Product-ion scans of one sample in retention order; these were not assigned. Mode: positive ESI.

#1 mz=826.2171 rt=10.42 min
mz,Intensity
135.0016,5
158.9646,7
216.9224,8
226.9483,10
330.1905,4
409.2735,3
498.9022,3
556.8530,8
559.5146,6
687.8367,4
794.7281,6
798.1453,4
801.1619,3
802.2215,5
802.5190,4
802.8835,92
802.9735,5
803.0529,4
803.2238,100
803.5700,50
803.8924,35
804.2347,18
804.5610,5
804.8820,6
806.4269,4
815.7012,3
816.4163,3
821.8772,8
822.2162,16
822.5728,18
822.8887,14
823.0688,4
823.2226,6
823.2600,4
823.5337,9
823.9452,4

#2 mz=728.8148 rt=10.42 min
mz,Intensity
87.0424,2
158.9623,3
226.9290,2
226.9530,5
374.7609,2
473.9780,3
620.7668,2
685.2975,3
685.4357,100
685.7634,2
686.4395,32
686.8000,6
687.1409,6
687.4391,11
703.4604,2
704.4869,2
705.4750,19
705.8016,12
706.1476,33
706.2091,3
706.4865,23
706.7480,2
706.8197,24
707.1545,6
707.4832,8
709.4908,6
709.7382,2
724.7388,2
724.8303,3
724.9868,3
725.1458,5
725.4776,9
725.6093,2
725.8229,5
726.5068,2
726.9978,2

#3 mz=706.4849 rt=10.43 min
mz,Intensity
158.9659,3
200.1192,2
226.9534,10
325.2308,1
362.9237,3
363.9291,1
365.1407,5
430.9146,5
447.2942,1
467.8110,2
686.8058,13
687.0673,1
687.1371,10
687.4773,9
687.8123,4
688.1381,2
704.4746,3
704.8331,2
706.4855,100

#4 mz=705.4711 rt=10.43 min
mz,Intensity
90.9777,3
117.0902,3
139.0712,4
158.9642,11
226.9518,46
267.1760,4
294.9365,4
362.9271,9
365.1352,13
366.1514,4
390.2587,3
430.9124,23
467.3057,3
498.9040,6
561.3564,3
566.8806,4
669.4375,3
686.8059,20
687.1356,26
687.4767,16
687.8132,11
702.4253,3
702.5168,4
703.8147,6
705.4706,100

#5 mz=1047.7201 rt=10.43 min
mz,Intensity
87.0415,2
99.0798,3
123.8749,2
158.9652,2
226.9488,5
294.9474,2
296.1933,2
362.9267,2
430.9226,3
431.9166,2
560.5410,2
663.1163,2
771.8511,2
841.8650,2
886.3275,2
915.3061,2
955.1000,2
991.3714,2
1002.2192,2
1018.1846,3
1018.6342,2
1018.6890,3
1018.7343,3
1019.2090,6
1019.7106,5
1020.2236,2
1023.7092,3
1023.7968,2
1024.2061,4
1024.7034,5
1044.0537,2
1044.2388,8
1044.7207,4
1045.2406,5
1045.7333,3
1047.7252,100

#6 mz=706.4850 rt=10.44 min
mz,Intensity
81.0295,2
87.0427,1
117.0908,1
158.9617,2
226.9496,6
305.8766,1
362.9239,1
365.1324,2
430.9123,3
566.8851,1
603.4082,1
621.4173,1
686.8009,6
687.1417,5
687.4682,4
690.1292,1
691.8000,1
704.4911,2
704.8331,2
704.9631,1
706.4840,100

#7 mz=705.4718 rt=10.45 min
mz,Intensity
99.0793,3
158.9649,10
226.9511,44
362.9247,12
365.1360,4
366.1319,4
430.9100,22
437.2828,3
438.2803,4
467.8079,3
498.9022,9
566.8890,5
679.4456,3
686.4634,3
686.8031,16
687.1426,18
687.4776,9
702.5042,4
705.4689,100

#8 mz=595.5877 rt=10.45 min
mz,Intensity
90.9769,25
129.9883,12
147.0057,8
158.9624,55
184.8930,16
186.1150,8
186.9927,7
222.9753,7
226.9514,100
256.9618,11
283.2607,10
292.9513,9
310.3002,7
310.9922,8
311.2875,8
312.3316,10
324.9830,9
326.3740,8
327.3246,8
340.3631,10
362.9225,23
391.0003,9
404.9142,7
430.8573,7
430.9162,8
456.8309,8
457.2906,9
458.9484,12
461.0458,9
461.9043,7
525.2885,10
528.3800,10
537.5460,10
571.3868,7
594.0641,9
595.5963,21

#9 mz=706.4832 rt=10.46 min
mz,Intensity
87.0448,1
157.1194,1
158.9637,2
226.9499,5
294.9427,1
325.2165,1
362.9267,2
365.1371,2
366.1339,1
430.9125,3
431.9154,1
498.8971,1
686.8066,4
687.1362,4
687.4675,1
687.7996,1
690.4651,1
699.1594,1
703.8153,1
703.9362,1
704.1500,2
704.4891,3
704.8270,1
704.9740,1
706.4841,100

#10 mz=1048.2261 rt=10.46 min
mz,Intensity
158.9646,1
200.0912,1
215.1545,1
226.9541,10
272.9780,2
296.2021,1
362.9307,2
430.9126,2
430.9443,1
558.4072,1
566.9091,1
619.9749,1
666.8311,1
862.6163,1
960.1459,3
992.4755,1
995.1874,2
1017.6816,2
1018.6953,4
1019.2072,3
1019.7032,2
1019.7479,2
1023.6889,5
1024.2032,5
1024.7021,3
1025.6760,1
1041.2543,1
1044.7366,3
1045.2772,2
1045.7416,2
1046.1462,2
1046.2755,1
1046.3148,1
1046.5758,2
1046.7030,48
1048.2274,100

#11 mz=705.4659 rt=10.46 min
mz,Intensity
87.0422,4
158.9630,13
175.1318,3
226.9493,27
294.9326,4
305.8640,3
362.9296,6
365.1283,4
430.9131,28
431.9101,3
447.2928,3
498.9008,6
505.3298,3
525.8498,3
559.5247,3
679.4628,4
686.7997,10
687.1382,9
687.4767,5
703.8246,3
705.4692,100

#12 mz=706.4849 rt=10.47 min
mz,Intensity
99.0807,1
158.9599,1
226.9533,4
267.1780,1
273.1855,1
362.9283,1
365.1388,1
389.2646,1
430.9115,2
438.2800,1
498.8991,1
679.4771,1
686.7949,1
687.1397,2
687.4683,1
690.4727,1
703.4812,1
703.8221,1
704.1445,1
704.4823,2
704.8361,2
706.4850,100

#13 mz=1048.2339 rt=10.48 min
mz,Intensity
87.0443,1
158.9641,2
200.1196,2
226.9492,6
228.1388,1
362.9228,1
430.9106,1
434.9227,1
813.9542,1
853.5691,1
968.1409,1
969.6627,1
971.6836,1
994.6777,1
1018.7166,2
1019.1942,1
1019.6957,2
1023.7039,2
1024.1927,6
1024.6993,3
1044.0835,1
1044.2053,2
1044.7317,2
1045.0018,1
1045.2157,1
1045.2601,3
1045.3546,1
1045.7716,2
1046.2151,2
1046.2527,2
1046.5405,2
1046.7069,46
1048.2302,100

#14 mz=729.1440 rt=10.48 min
mz,Intensity
117.0904,3
198.0838,3
226.9518,14
480.9356,3
589.2938,3
685.3662,5
685.4381,100
686.3631,3
686.4418,34
686.8168,3
687.4390,12
691.2408,3
698.4629,3
699.4807,3
705.4724,23
705.8086,22
706.1508,99
706.3171,7
706.4836,97
706.6223,4
706.8179,66
706.9324,3
707.1523,43
707.4038,4
707.4937,17
707.8334,3
707.8682,3
708.4979,3
725.1995,3
725.2467,3
725.4817,5
725.8331,6
726.1578,3
726.4786,5
726.8285,4
727.4772,34

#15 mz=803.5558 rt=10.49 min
mz,Intensity
117.0923,1
157.1230,1
158.9633,1
226.9518,4
362.9262,3
383.2707,1
389.2528,1
430.9096,3
438.2931,1
467.3126,1
496.3275,2
498.9009,2
566.8900,1
634.8763,1
737.5023,1
783.5287,1
795.5461,1
797.9909,1
800.5224,1
801.1637,1
801.2380,4
801.5705,3
801.9017,5
803.5551,100

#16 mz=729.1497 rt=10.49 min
mz,Intensity
81.0331,3
158.9597,4
184.8917,4
218.9249,3
226.9522,8
252.8765,3
350.2185,3
559.5214,5
623.9891,3
685.3469,6
685.4359,67
686.4409,40
686.8217,4
687.4347,9
687.7932,3
696.8878,3
704.4749,4
704.9595,4
705.4654,15
705.6962,3
705.8124,13
706.0277,4
706.1506,93
706.4045,6
706.4858,100
706.8197,81
707.1520,35
707.4943,17
707.7855,3
725.1747,4
725.4510,6
725.4926,7
725.7993,3
726.0093,3
726.5193,4
727.4802,24

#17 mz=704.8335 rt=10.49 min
mz,Intensity
87.0437,19
90.9760,9
158.9630,18
226.9510,100
247.8335,10
305.8700,17
362.9269,30
365.1373,24
389.2552,12
429.2927,10
430.9149,67
498.8809,10
498.9098,18
503.3184,11
563.3848,10
566.8899,18
603.4055,9
621.4183,12
679.4548,10
704.8325,15

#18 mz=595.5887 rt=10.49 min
mz,Intensity
90.9758,24
158.9641,17
184.8832,7
188.9682,8
213.0025,6
217.0817,8
222.9752,7
226.9516,100
227.9565,7
231.9456,7
254.0540,8
284.2699,8
294.9367,11
299.3040,7
311.2985,13
313.3222,10
324.9001,7
325.0264,7
331.0921,10
338.1150,7
362.9120,7
393.1033,8
401.9399,8
430.9245,11
431.9261,8
458.8434,7
487.9554,7
514.9868,10
516.3552,9
527.0110,11
551.0226,11
559.3694,7
570.7180,12
592.3727,7
593.3937,11
593.7083,11

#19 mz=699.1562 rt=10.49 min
mz,Intensity
81.0305,14
90.9764,20
99.0778,15
132.9860,12
158.9655,20
215.1461,17
226.9533,100
247.8280,28
267.1696,18
305.8623,20
337.1065,14
362.9269,23
389.2490,14
409.2691,15
430.9112,51
438.2820,18
438.7881,19
467.3105,29
467.8060,15
496.3468,20
498.8987,18
554.3689,12
559.5207,25
560.5179,27
563.3738,12
566.8848,12
583.3851,16
612.4118,17
679.4500,13
695.2211,13
696.1454,21
696.4179,12
696.4759,48
696.6591,13
696.8019,56
697.1263,18

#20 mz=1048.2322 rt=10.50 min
mz,Intensity
87.0447,1
158.9679,1
226.9512,4
298.9727,1
362.9238,1
389.2523,1
399.2318,1
430.9145,1
442.8542,1
447.2914,1
680.4456,1
737.4885,1
771.8353,1
795.5441,1
853.5741,1
967.2240,1
1023.6935,2
1024.2034,2
1024.6949,1
1025.2225,1
1025.7010,1
1040.2141,1
1044.1505,1
1044.2191,1
1044.7290,2
1045.2585,2
1045.7604,3
1046.2461,2
1046.4247,1
1046.5341,1
1046.7056,29
1048.2321,100

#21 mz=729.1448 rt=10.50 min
mz,Intensity
158.9645,2
176.0429,2
226.9496,6
352.8954,2
362.9373,4
583.7912,2
641.4476,2
685.4343,51
686.4395,31
687.4510,8
705.4702,15
705.6244,3
705.8097,15
706.1525,89
706.4858,100
706.8239,61
707.1545,28
707.5002,9
707.8019,4
713.5112,3
713.6706,2
725.0239,3
725.1446,6
725.4990,3
725.8201,4
726.1359,3
726.4799,3
727.4783,16

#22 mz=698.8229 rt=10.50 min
mz,Intensity
157.1058,23
158.9646,53
175.1319,20
215.1452,20
226.9513,100
247.8331,35
267.1851,22
305.8766,41
331.2140,21
362.9269,43
380.2357,21
389.2490,17
409.2662,37
409.7791,16
429.2769,19
430.9141,59
438.2859,27
447.2844,26
467.3123,29
467.8028,25
495.8192,18
496.3298,17
498.9124,20
505.3462,17
525.8557,23
554.3744,18
559.5164,47
560.5220,18
582.3823,20
679.4421,18
680.4476,18
695.2394,15
695.7358,18
696.1356,30
696.4739,52
696.8139,20

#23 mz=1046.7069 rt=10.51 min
mz,Intensity
87.0455,4
158.9615,9
226.9514,26
273.1649,3
273.2057,3
294.9380,4
362.9312,6
363.9406,4
430.9184,9
469.1653,3
498.8998,6
505.3425,9
679.4741,3
712.9692,3
719.5256,3
737.4933,4
763.4847,3
770.8564,8
793.5306,3
795.5485,4
814.4227,3
838.8358,5
868.5172,4
877.8631,4
936.9818,3
969.6486,3
1018.6964,4
1023.6876,3
1024.2054,9
1024.7018,4
1040.6744,3
1044.2228,8
1044.7560,4
1046.7019,100

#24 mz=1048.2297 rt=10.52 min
mz,Intensity
87.0434,1
117.0896,1
165.0739,1
213.1095,1
226.9503,3
256.1275,1
362.9329,1
430.9153,1
447.2971,1
771.8320,1
1023.7119,1
1024.2112,1
1024.7073,1
1037.1132,1
1037.1466,1
1040.3452,1
1044.2401,1
1044.7235,2
1045.2358,2
1045.4916,1
1045.7594,3
1046.2542,2
1046.4349,1
1046.5189,1
1046.5819,1
1046.7048,21
1048.2302,100

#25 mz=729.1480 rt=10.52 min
mz,Intensity
226.9526,7
243.9355,2
685.4326,32
686.4377,15
704.9644,2
705.3347,2
705.4673,8
705.8068,9
706.1519,80
706.4844,100
706.7518,2
706.8193,60
707.1537,27
707.4799,10
707.8276,3
725.1524,3
725.4974,2
725.8378,4
727.4084,2
727.4718,17

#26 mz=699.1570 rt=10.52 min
mz,Intensity
81.0318,12
101.0948,11
117.0943,17
157.1187,10
158.9629,34
186.1212,15
226.9495,100
244.1638,10
267.1753,17
286.8609,15
325.2110,11
331.2126,12
362.9254,10
371.2446,11
389.2405,14
409.2654,22
409.7700,18
429.2798,11
430.9134,38
438.2851,27
467.3081,13
467.8175,14
496.3317,11
496.8268,15
498.9067,12
505.3376,11
525.8431,11
563.3696,12
566.8821,14
621.4149,12
679.4525,14
680.7200,12
695.9689,9
696.1377,27
696.4581,20
696.8037,13

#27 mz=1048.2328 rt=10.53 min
mz,Intensity
158.9644,1
226.9521,2
313.2030,1
362.9256,2
430.9196,1
445.2789,1
447.2904,1
563.3783,1
621.4103,1
679.4582,1
795.5375,1
910.9043,1
995.1897,1
1011.1567,1
1024.1943,1
1040.4344,1
1041.4347,1
1044.2284,1
1044.7349,1
1045.2456,2
1045.3468,1
1045.6536,1
1045.7384,2
1045.9797,1
1046.2610,2
1046.3585,1
1046.7025,14
1048.2318,100

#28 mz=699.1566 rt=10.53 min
mz,Intensity
81.0338,13
157.1203,13
158.9632,25
226.9508,100
228.8250,12
233.1725,12
247.8329,38
267.1755,26
273.1700,14
286.8618,17
313.1946,11
325.2192,17
342.2212,14
345.2361,14
362.9209,16
380.2339,12
389.2510,14
400.2685,13
409.2723,19
430.9160,34
438.2888,24
438.7886,31
439.2919,11
447.2939,21
467.3145,30
467.8114,14
496.3327,24
498.9085,13
505.3333,13
525.3565,18
603.4042,13
661.4486,11
679.4590,13
696.1472,22
696.4648,16
696.8157,18

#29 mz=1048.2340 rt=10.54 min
mz,Intensity
99.0802,1
226.9495,2
362.9258,1
505.3259,1
563.3740,1
679.4679,1
737.4966,1
795.5699,1
853.5753,1
1023.7078,1
1044.7158,1
1045.2509,3
1045.7559,2
1046.2493,2
1046.5250,1
1046.7057,10
1048.2325,100

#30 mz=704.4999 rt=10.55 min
mz,Intensity
158.9641,34
226.9513,100
267.1785,20
325.2241,13
362.9248,19
365.1367,14
371.2388,14
380.2463,16
389.2491,26
409.2696,15
430.9117,74
467.3071,21
467.8170,17
505.3362,28
554.3697,13
563.3756,15
566.8958,15
621.4136,16
679.4672,19
680.4650,13
700.9810,12
704.4926,42

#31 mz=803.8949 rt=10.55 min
mz,Intensity
158.9629,3
226.9516,19
362.9240,2
387.2436,2
389.2737,3
430.9164,6
498.9010,5
505.3441,2
554.3840,2
566.8862,2
621.4236,3
706.4879,3
783.2722,2
795.5562,4
795.8948,2
796.2335,2
799.8737,2
800.5235,4
800.5684,2
801.2339,5
801.5639,7
801.9052,7
802.0583,3
802.2293,8
802.3765,2
803.8931,100

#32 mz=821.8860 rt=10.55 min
mz,Intensity
90.9749,4
158.9633,4
226.9524,27
227.9487,5
241.1485,6
281.1213,4
291.2188,6
299.3209,4
341.2122,5
685.4257,4
706.1419,8
706.4980,8
736.5028,6
785.5126,8
786.5402,5
797.5549,6
802.1002,6
802.8943,89
803.1454,10
803.2237,100
803.4907,5
803.5576,57
803.8932,39
804.1898,6
804.5517,7
806.3773,5
819.5358,5
820.2264,5
821.8915,84

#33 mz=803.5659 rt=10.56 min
mz,Intensity
115.0731,1
157.1049,1
158.9652,2
226.9499,8
303.2015,1
329.1860,1
362.9255,4
430.9118,2
467.8100,1
496.8483,1
498.9154,2
566.8829,2
621.4203,1
634.8750,1
690.7437,1
706.1608,1
720.4934,1
737.4973,1
788.1821,1
798.2705,1
800.8690,1
801.2344,2
801.5687,5
801.7136,2
801.9036,4
803.5569,100

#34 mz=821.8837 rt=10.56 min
mz,Intensity
158.9655,7
197.9805,5
226.9506,28
362.9255,6
430.9156,6
659.8927,4
661.2051,4
685.4350,8
706.1415,7
706.4844,12
706.8304,6
713.4795,6
754.9619,4
780.1340,4
785.5200,12
786.0055,5
786.5452,5
797.5244,8
802.8880,100
803.0986,7
803.2206,73
803.3036,4
803.5484,31
803.8907,29
804.2275,8
806.4618,4
808.5471,5
812.1412,4
820.2498,7
821.8902,56

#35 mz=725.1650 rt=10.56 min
mz,Intensity
226.9500,7
329.1901,2
420.8773,2
685.4388,40
686.4364,19
705.4749,2
705.7939,5
706.1500,100
706.4824,78
706.7265,2
706.8217,55
707.1487,26
707.4935,11
708.3475,2
721.5058,3
722.5175,2
723.4965,3

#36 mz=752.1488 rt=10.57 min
mz,Intensity
87.0474,11
88.1113,12
192.9426,10
226.9485,24
310.8821,11
315.1772,10
337.0785,10
337.1077,14
362.9367,10
379.9168,10
436.1690,11
437.1922,10
661.8098,9
706.1506,100
706.2315,11
706.4857,85
706.8159,52
707.1623,45
707.4722,15
707.8119,9
708.1365,9
709.3686,14
709.6858,10
710.3909,17
712.3745,9
716.8660,11
719.9983,9
725.1520,10
746.8328,13
748.1660,9
748.5148,29
748.8793,15
749.5042,29
749.8427,52
750.1675,51
750.5105,43

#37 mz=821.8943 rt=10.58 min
mz,Intensity
117.0909,5
177.0139,6
226.9211,8
226.9503,25
243.9379,5
430.9140,5
515.8948,8
528.0493,6
545.9749,6
574.1699,5
583.9075,5
606.1932,5
685.4400,7
706.1537,10
706.4946,7
786.2966,5
802.8890,89
803.2224,100
803.4394,6
803.5572,66
803.8943,38
804.2112,14
806.2612,5
806.5436,5
807.0712,5
810.5433,5
817.3503,7
818.5867,6
821.8912,86

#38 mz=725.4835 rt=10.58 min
mz,Intensity
158.9700,2
226.9494,4
685.4338,26
686.4417,15
687.4404,4
705.7551,2
705.7910,2
706.0314,2
706.1526,100
706.4012,3
706.4877,96
706.8208,49
707.1530,21
707.4924,8
722.5071,2
723.4950,3

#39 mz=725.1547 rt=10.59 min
mz,Intensity
80.9454,2
90.9756,3
226.9502,3
337.1012,2
685.4344,40
686.4359,11
687.4447,3
705.8298,2
706.0613,2
706.1526,86
706.4073,4
706.4830,100
706.8201,62
707.1522,25
707.4808,3
723.4952,3
725.1571,21

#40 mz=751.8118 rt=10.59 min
mz,Intensity
90.9758,12
158.9643,23
216.9240,15
217.1082,17
226.9499,60
272.9831,11
315.1568,11
373.2313,11
566.9438,11
680.9433,11
686.4498,10
694.3585,11
705.8181,19
706.1464,75
706.3500,12
706.4243,15
706.4791,100
706.6047,12
706.8244,61
707.1528,37
709.3804,25
710.3526,18
710.3807,18
711.3651,13
712.3716,13
719.9199,13
725.8466,34
726.0000,12
726.5212,11
734.4943,11
738.5099,12
748.4750,29
749.0276,11
749.5002,41
749.8345,49
750.1867,24

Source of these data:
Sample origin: Homo sapiens
Instrument: maXis
Study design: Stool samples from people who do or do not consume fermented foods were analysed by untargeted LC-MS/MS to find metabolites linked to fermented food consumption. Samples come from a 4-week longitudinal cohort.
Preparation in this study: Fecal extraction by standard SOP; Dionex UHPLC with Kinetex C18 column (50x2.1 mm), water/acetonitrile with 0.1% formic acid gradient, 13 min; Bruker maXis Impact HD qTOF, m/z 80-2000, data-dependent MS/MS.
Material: feces
Project: Danone fermentation study
MassIVE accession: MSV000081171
